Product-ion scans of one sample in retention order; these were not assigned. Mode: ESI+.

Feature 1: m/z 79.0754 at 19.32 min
63.9979; 100% / 61.0108; 34% / 62.0187; 9% / 62.9901; 4%

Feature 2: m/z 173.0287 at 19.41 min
159.0133; 100% / 173.0290; 26% / 144.9977; 10% / 130.9820; 9% / 156.9977; 6% / 116.9663; 6% / 155.0705; 4% / 111.0442; 3% / 131.0857; 3% / 145.1012; 3%

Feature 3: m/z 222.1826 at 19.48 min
222.1846; 100% / 70.9562; 5%

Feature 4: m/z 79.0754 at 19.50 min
63.9979; 100% / 61.0108; 35% / 62.0187; 8% / 62.9901; 3%

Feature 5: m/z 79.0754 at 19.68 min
63.9979; 100% / 61.0108; 34% / 62.0186; 8% / 62.9901; 3%

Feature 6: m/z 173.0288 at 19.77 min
159.0133; 100% / 173.0290; 27% / 144.9977; 11% / 130.9821; 10% / 116.9663; 5% / 156.9977; 5% / 155.0704; 3% / 111.0442; 2%

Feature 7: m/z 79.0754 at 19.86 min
63.9979; 100% / 61.0108; 34% / 62.0187; 8% / 62.9901; 3%

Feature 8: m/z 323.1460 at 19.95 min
323.1462; 100% / 291.1935; 3% / 95.0855; 3% / 62.9819; 2% / 109.1013; 2% / 113.0599; 2% / 197.0186; 2% / 83.0855; 2% / 186.9119; 2% / 123.0805; 2% / 123.1171; 2% / 69.0701; 2% / 121.1014; 2% / 163.1480; 1% / 99.0804; 1% / 147.1165; 1% / 255.0569; 1% / 75.9704; 1% / 151.1480; 1% / 85.0648; 1% / 57.0701; 1% / 98.0943; 1%

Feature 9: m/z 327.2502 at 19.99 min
327.2505; 100% / 178.9456; 2% / 89.0598; 1%

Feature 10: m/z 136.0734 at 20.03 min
136.0759; 100% / 107.0577; 20%

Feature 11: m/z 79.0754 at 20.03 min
63.9979; 100% / 61.0108; 33% / 62.0187; 8% / 62.9901; 3%

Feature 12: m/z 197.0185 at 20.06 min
197.0188; 100% / 62.9819; 10% / 180.0630; 9% / 155.0857; 6% / 119.0857; 6% / 179.1074; 5% / 169.1010; 4% / 109.1013; 4% / 137.1086; 3% / 184.1623; 3% / 95.0854; 3% / 124.1598; 3% / 121.9260; 3% / 182.1382; 3% / 70.0825; 3% / 151.1114; 3% / 135.1171; 3% / 129.8945; 3% / 161.9805; 3% / 183.0508; 3% / 81.9268; 2%

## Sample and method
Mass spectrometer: Q Exactive HF
Run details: extract: solid-phase extraction (HLB disk), acetonitrile/water 10:90; material: river surface water; method: LC-HRMS Q Exactive HF, positive mode; setting: river, Luxembourg monitoring
Dataset: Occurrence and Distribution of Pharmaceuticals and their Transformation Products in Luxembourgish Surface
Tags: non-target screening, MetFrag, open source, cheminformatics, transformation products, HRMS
